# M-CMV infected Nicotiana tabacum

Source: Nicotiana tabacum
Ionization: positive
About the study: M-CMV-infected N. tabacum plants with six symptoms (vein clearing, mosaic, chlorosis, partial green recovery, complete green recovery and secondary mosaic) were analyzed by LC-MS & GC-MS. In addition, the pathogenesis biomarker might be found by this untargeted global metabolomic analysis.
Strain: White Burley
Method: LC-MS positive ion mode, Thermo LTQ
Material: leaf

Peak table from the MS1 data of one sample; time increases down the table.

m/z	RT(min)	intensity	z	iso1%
634.8	0.63	2.8e4	-	-
752.9	0.63	2.6e4	1	66
882.8	0.63	2.6e4	-	-
886.4	0.63	2.5e4	-	-
466.8	0.63	2.3e4	-	-
839.6	0.63	2.1e4	1	75
830.3	0.63	2.0e4	-	-
578.8	0.63	1.9e4	-	-
968.4	0.63	1.9e4	1	66
382.9	0.63	1.7e4	-	-
916.5	0.63	1.6e4	-	-
832.6	0.63	1.4e4	-	-
997.4	0.63	1.3e4	1	88
610.7	0.64	6.0e4	-	-
786.5	0.64	4.3e4	-	-
528.9	0.64	4.3e4	1	47
630.7	0.64	3.9e4	-	-
868.5	0.64	3.5e4	1	66
800.4	0.64	3.0e4	1	47
294.9	0.64	2.9e4	-	-
802.6	0.64	2.9e4	-	-
678.7	0.64	2.8e4	-	-
584.9	0.64	2.7e4	-	-
788.7	0.64	2.5e4	1	58
913.7	0.64	2.4e4	-	-
585.8	0.64	2.4e4	-	-
696.8	0.64	2.3e4	1	69
378.9	0.64	2.3e4	-	-
718.6	0.64	2.3e4	1	33
837.4	0.64	2.2e4	-	-
952.4	0.64	2.2e4	-	-
444.8	0.64	2.2e4	-	-
669.6	0.64	2.1e4	-	-
877.9	0.64	2.0e4	-	-
624.6	0.64	2.0e4	1	35
906.5	0.64	2.0e4	-	-
922.4	0.64	1.9e4	1	63
596.1	0.64	1.9e4	-	-
867.7	0.64	1.8e4	-	-
703.7	0.64	1.8e4	-	-
610.0	0.64	1.7e4	-	-
828.1	0.64	1.7e4	-	-
956.6	0.64	1.7e4	-	-
960.4	0.64	1.6e4	-	-
904.5	0.64	1.6e4	-	-
108.9	0.64	1.4e4	-	-
948.9	0.64	1.4e4	-	-
985.5	0.64	1.3e4	1	89
994.3	0.64	1.3e4	-	-
616.7	0.65	6.3e4	1	28
115.0	0.65	6.2e4	-	-
283.0	0.65	6.2e4	-	-
198.9	0.65	5.4e4	-	-
343.0	0.65	4.5e4	-	-
784.7	0.65	4.3e4	-	-
606.6	0.65	4.3e4	-	-
536.7	0.65	4.0e4	-	-
694.0	0.65	3.2e4	-	-
325.3	0.65	3.2e4	-	-
211.1	0.65	3.1e4	-	-
189.2	0.65	3.1e4	-	-
872.7	0.65	2.8e4	-	-
452.8	0.65	2.8e4	-	-
516.9	0.65	2.8e4	-	-
708.5	0.65	2.7e4	-	-
596.8	0.65	2.7e4	-	-
858.5	0.65	2.6e4	-	-
782.5	0.65	2.5e4	-	-
940.6	0.65	2.4e4	-	-
870.6	0.65	2.4e4	1	59
836.5	0.65	2.4e4	-	-
699.7	0.65	2.4e4	-	-
538.7	0.65	2.3e4	-	-
690.8	0.65	2.3e4	-	-
970.5	0.65	2.3e4	-	-
864.5	0.65	2.3e4	1	48
954.6	0.65	2.3e4	-	-
668.5	0.65	2.2e4	-	-
768.5	0.65	2.2e4	-	-
659.9	0.65	2.1e4	-	-
296.3	0.65	2.1e4	-	-
502.7	0.65	2.1e4	-	-
999.5	0.65	2.1e4	-	-
645.4	0.65	2.0e4	-	-
581.6	0.65	2.0e4	-	-
665.6	0.65	1.9e4	-	-
667.9	0.65	1.8e4	-	-
664.6	0.65	1.8e4	-	-
829.6	0.65	1.8e4	-	-
440.9	0.65	1.7e4	-	-
583.9	0.65	1.6e4	-	-
766.4	0.65	1.5e4	-	-
385.1	0.65	1.5e4	-	-
621.9	0.65	1.5e4	-	-
282.3	0.65	1.4e4	-	-
432.9	0.65	1.3e4	-	-
655.9	0.65	1.3e4	-	-
847.4	0.65	1.3e4	-	-
908.7	0.65	1.3e4	-	-
860.6	0.65	1.3e4	-	-
223.1	0.65	7.1e4	1	24
210.0	0.65	6.1e4	-	-
100.0	0.65	3.8e4	-	-
342.3	0.65	2.8e4	-	-
222.2	0.65	2.7e4	-	-
565.4	0.65	2.7e4	-	-
930.5	0.65	2.5e4	-	-
812.4	0.65	2.5e4	1	43
841.4	0.65	2.4e4	1	54
532.2	0.65	2.4e4	-	-
874.7	0.65	2.3e4	1	72
817.7	0.65	2.2e4	-	-
527.9	0.65	2.1e4	-	-
589.8	0.65	2.1e4	-	-
368.9	0.65	2.0e4	-	-
567.7	0.65	1.9e4	-	-
822.0	0.65	1.9e4	-	-
487.9	0.65	1.9e4	-	-
506.9	0.65	1.9e4	-	-
907.3	0.65	1.8e4	-	-
698.8	0.65	1.8e4	-	-
419.0	0.65	1.8e4	-	-
650.8	0.65	1.8e4	-	-
174.2	0.65	1.8e4	-	-
987.5	0.65	1.6e4	-	-
898.5	0.65	1.6e4	-	-
738.5	0.65	1.6e4	-	-
681.9	0.65	1.6e4	-	-
647.7	0.65	1.5e4	-	-
972.3	0.65	1.5e4	-	-
979.6	0.65	1.5e4	-	-
491.9	0.65	1.4e4	-	-
927.6	0.65	1.4e4	-	-
730.5	0.65	1.4e4	-	-
641.7	0.65	1.4e4	-	-
936.7	0.65	1.3e4	-	-
434.0	0.65	1.3e4	-	-
942.5	0.65	1.3e4	-	-
651.8	0.65	1.3e4	-	-
920.2	0.65	1.3e4	-	-
243.0	0.66	6.6e4	-	-
173.1	0.66	5.2e4	-	-
293.9	0.66	3.5e4	-	-
319.9	0.66	2.7e4	-	-
267.1	0.66	2.6e4	-	-
266.1	0.66	2.5e4	-	-
302.6	0.66	1.8e4	-	-
270.2	0.66	3.9e4	-	-
322.0	0.66	1.6e4	-	-
277.2	0.67	4.9e4	-	-
338.3	0.68	6.1e4	-	-
152.1	0.68	4.4e4	-	-
355.3	0.68	3.5e4	-	-
306.4	0.68	3.3e4	-	-
334.1	0.69	5.8e4	-	-
201.2	0.69	5.6e4	-	-
219.9	0.69	4.3e4	-	-
290.2	0.69	4.0e4	-	-
368.1	0.69	1.7e4	-	-
250.3	0.69	1.3e4	-	-
350.1	0.69	5.7e4	-	-
220.1	0.69	5.5e4	-	-
332.1	0.69	4.5e4	1	36
349.4	0.69	2.4e4	-	-
248.2	0.69	2.3e4	-	-
285.0	0.69	2.2e4	-	-
367.3	0.69	2.1e4	-	-
183.1	0.69	2.1e4	-	-
337.2	0.69	1.4e4	-	-
180.2	0.70	6.5e4	-	-
265.2	0.70	6.4e4	-	-
195.0	0.70	4.5e4	-	-
325.1	0.70	4.2e4	1	22
203.1	0.70	3.8e4	-	-
153.1	0.70	3.7e4	-	-
392.0	0.70	2.2e4	-	-
246.3	0.70	2.0e4	-	-
141.1	0.70	1.6e4	-	-
258.2	0.70	1.5e4	-	-
241.2	0.70	1.3e4	-	-
181.1	0.71	6.3e4	-	-
166.1	0.71	4.9e4	-	-
159.1	0.71	3.0e4	-	-
114.0	0.71	2.9e4	-	-
261.1	0.71	2.1e4	-	-
222.1	0.71	3.0e4	-	-
249.2	0.71	2.4e4	-	-
192.2	0.71	2.3e4	-	-
82.8	0.71	2.2e4	-	-
129.1	0.72	5.4e4	-	-
100.0	0.72	5.2e4	-	-
310.2	0.72	4.6e4	1	22
119.0	0.72	3.7e4	-	-
101.0	0.72	3.0e4	-	-
278.3	0.72	2.7e4	-	-
179.2	0.73	6.4e4	-	-
127.1	0.73	3.3e4	-	-
111.0	0.73	3.9e4	-	-
161.1	0.73	3.8e4	-	-
360.2	0.73	3.0e4	-	-
125.0	0.73	2.5e4	-	-
247.1	0.73	1.8e4	-	-
373.4	0.74	6.0e4	-	-
110.1	0.74	3.3e4	-	-
252.1	0.74	1.5e4	-	-
311.2	0.74	1.3e4	-	-
394.1	0.75	1.7e4	-	-
340.1	0.75	1.5e4	-	-
514.9	0.75	1.4e4	1	32
532.3	0.75	1.3e4	1	15
231.1	0.75	6.3e4	1	19
278.1	0.75	1.9e4	-	-
269.1	0.75	1.5e4	-	-
291.1	0.75	1.5e4	-	-
255.1	0.76	7.2e4	-	-
370.1	0.76	4.1e4	1	31
307.9	0.76	3.8e4	-	-
849.9	0.76	3.8e4	-	-
234.1	0.76	3.6e4	-	-
418.0	0.76	1.9e4	1	28
143.1	0.77	2.2e4	-	-
525.7	0.77	1.3e4	1	31
99.0	0.77	3.5e4	-	-
162.3	0.77	2.5e4	-	-
416.4	0.78	1.4e4	-	-
115.1	0.79	2.1e4	-	-
88.1	0.79	4.0e4	-	-
274.2	0.80	7.0e4	1	25
224.2	0.80	2.6e4	-	-
215.1	0.80	2.6e4	-	-
231.1	0.80	2.3e4	-	-
310.1	0.80	1.8e4	-	-
316.2	0.80	1.8e4	-	-
401.9	0.81	3.2e4	1	24
240.1	0.81	2.6e4	-	-
165.1	0.81	1.7e4	-	-
235.1	0.81	1.4e4	-	-
400.5	0.81	1.4e4	-	-
302.1	0.81	1.3e4	-	-
401.3	0.81	3.1e4	-	-
295.5	0.81	1.5e4	-	-
474.9	0.82	3.0e4	1	20
817.0	0.82	2.0e4	1	60
522.1	0.82	1.6e4	1	30
589.9	0.82	1.4e4	1	41
702.2	0.83	3.2e4	1	52
441.0	0.83	1.6e4	1	46
365.2	0.83	1.5e4	-	-
343.0	0.83	1.3e4	-	-
269.2	0.83	1.8e4	-	-
669.1	0.83	1.6e4	-	-
449.8	0.83	1.3e4	-	-
154.1	0.84	4.4e4	-	-
277.3	0.84	2.7e4	-	-
91.9	0.84	2.3e4	-	-
306.2	0.84	1.5e4	-	-
179.2	0.85	6.0e4	-	-
182.1	0.85	5.0e4	-	-
138.0	0.85	2.7e4	-	-
190.1	0.86	4.0e4	-	-
206.2	0.86	3.8e4	-	-
264.2	0.86	3.8e4	-	-
684.1	0.86	2.7e4	1	23
293.2	0.86	1.6e4	-	-
248.0	0.86	3.4e4	-	-
162.1	0.86	3.1e4	-	-
265.3	0.86	1.4e4	-	-
158.1	0.86	1.3e4	-	-
267.1	0.87	3.6e4	-	-
249.1	0.87	2.5e4	-	-
177.1	0.87	1.5e4	-	-
445.1	0.87	1.4e4	-	-
472.8	0.88	2.6e4	-	-
419.8	0.88	1.3e4	1	46
157.0	0.89	7.3e4	-	-
133.0	0.89	7.2e4	-	-
256.1	0.89	4.6e4	-	-
584.0	0.89	4.2e4	1	19
278.4	0.89	3.4e4	-	-
236.1	0.89	2.6e4	-	-
214.1	0.89	2.2e4	-	-
472.2	0.89	2.0e4	-	-
380.1	0.89	1.8e4	-	-
325.1	0.89	1.7e4	-	-
441.0	0.89	1.6e4	-	-
320.1	0.89	1.5e4	-	-
340.1	0.89	6.8e4	-	-
167.0	0.89	5.6e4	-	-
192.1	0.89	3.4e4	-	-
391.2	0.89	2.7e4	-	-
245.2	0.89	2.6e4	-	-
286.0	0.89	1.9e4	-	-
437.0	0.89	1.8e4	1	30
456.8	0.89	1.5e4	-	-
161.1	0.90	3.6e4	-	-
247.2	0.91	2.5e4	-	-
610.2	0.91	1.7e4	1	29
624.2	0.91	1.4e4	1	45
269.9	0.91	2.8e4	-	-
369.0	0.91	2.4e4	-	-
209.1	0.92	4.5e4	-	-
413.9	0.92	2.8e4	1	24
522.1	0.92	1.7e4	-	-
253.0	0.92	1.4e4	-	-
246.2	0.93	2.0e4	-	-
266.0	0.93	1.5e4	-	-
292.0	0.93	1.3e4	-	-
286.4	0.93	1.7e4	-	-
341.2	0.94	4.3e4	-	-
212.1	0.94	2.8e4	-	-
303.3	0.94	2.0e4	-	-
218.1	0.94	2.0e4	-	-
208.2	0.95	2.3e4	-	-
300.2	0.96	2.8e4	1	31
487.1	0.96	6.8e4	1	22
396.0	0.96	2.7e4	1	30
395.3	0.96	1.6e4	-	-
220.2	0.97	5.1e4	1	19
235.0	0.97	2.8e4	-	-
191.0	0.97	2.1e4	-	-
234.1	0.98	1.6e4	-	-
233.2	0.98	2.9e4	-	-
174.1	0.99	5.8e4	-	-
484.3	1.00	1.5e4	1	40
186.1	1.00	4.9e4	-	-
346.0	1.00	2.5e4	1	29
219.1	1.01	5.6e4	-	-
217.2	1.01	3.8e4	-	-
139.0	1.01	2.8e4	-	-
86.0	1.02	2.9e4	-	-
342.1	1.02	1.4e4	1	33
295.1	1.03	1.5e4	-	-
189.1	1.04	3.2e4	-	-
164.1	1.04	3.8e4	-	-
195.9	1.05	2.6e4	-	-
295.9	1.05	1.7e4	-	-
238.1	1.06	4.8e4	1	18
182.0	1.06	4.3e4	-	-
192.1	1.06	3.6e4	-	-
194.2	1.06	2.1e4	-	-
245.1	1.07	2.2e4	-	-
448.0	1.08	4.1e4	1	24
247.2	1.08	1.5e4	-	-
242.9	1.09	4.9e4	-	-
338.2	1.09	3.9e4	-	-
352.0	1.09	1.5e4	1	26
315.1	1.09	1.3e4	-	-
318.0	1.09	1.6e4	-	-
221.9	1.10	5.8e4	-	-
296.9	1.10	5.0e4	-	-
427.0	1.10	4.5e4	1	28
160.1	1.10	2.1e4	-	-
316.1	1.10	1.7e4	-	-
295.5	1.10	1.7e4	-	-
108.0	1.10	1.3e4	-	-
130.1	1.11	4.2e4	-	-
263.2	1.11	1.6e4	-	-
608.5	1.12	4.1e4	-	-
415.0	1.12	3.8e4	-	-
511.0	1.12	3.1e4	1	30
225.2	1.12	2.0e4	-	-
663.8	1.12	1.7e4	1	45
255.1	1.12	1.5e4	-	-
513.2	1.12	1.4e4	-	-
124.1	1.13	6.7e4	-	-
431.0	1.13	5.8e4	1	15
226.1	1.13	5.6e4	-	-
661.7	1.13	4.6e4	-	-
175.1	1.13	3.8e4	-	-
402.8	1.13	3.6e4	1	19
142.2	1.13	3.1e4	-	-
607.8	1.13	2.9e4	-	-
107.0	1.13	2.3e4	-	-
213.1	1.13	1.4e4	-	-
430.4	1.13	2.0e4	-	-
302.0	1.13	2.0e4	-	-
251.0	1.14	1.5e4	-	-
220.2	1.15	2.0e4	-	-
160.1	1.15	1.9e4	-	-
177.1	1.15	1.7e4	-	-
491.0	1.15	1.6e4	-	-
215.2	1.16	6.7e4	-	-
180.1	1.16	3.9e4	-	-
214.1	1.16	3.6e4	-	-
286.1	1.16	2.8e4	-	-
624.1	1.16	2.7e4	-	-
206.1	1.16	2.3e4	-	-
344.1	1.16	1.8e4	-	-
137.1	1.16	1.3e4	-	-
314.1	1.16	4.1e4	-	-
229.3	1.16	3.8e4	-	-
231.2	1.16	3.6e4	1	19
308.1	1.16	3.0e4	-	-
340.8	1.16	2.5e4	-	-
247.2	1.16	1.7e4	-	-
189.1	1.16	1.7e4	-	-
278.1	1.16	1.5e4	-	-
158.2	1.16	1.5e4	-	-
230.2	1.16	1.3e4	-	-
588.9	1.17	4.0e4	-	-
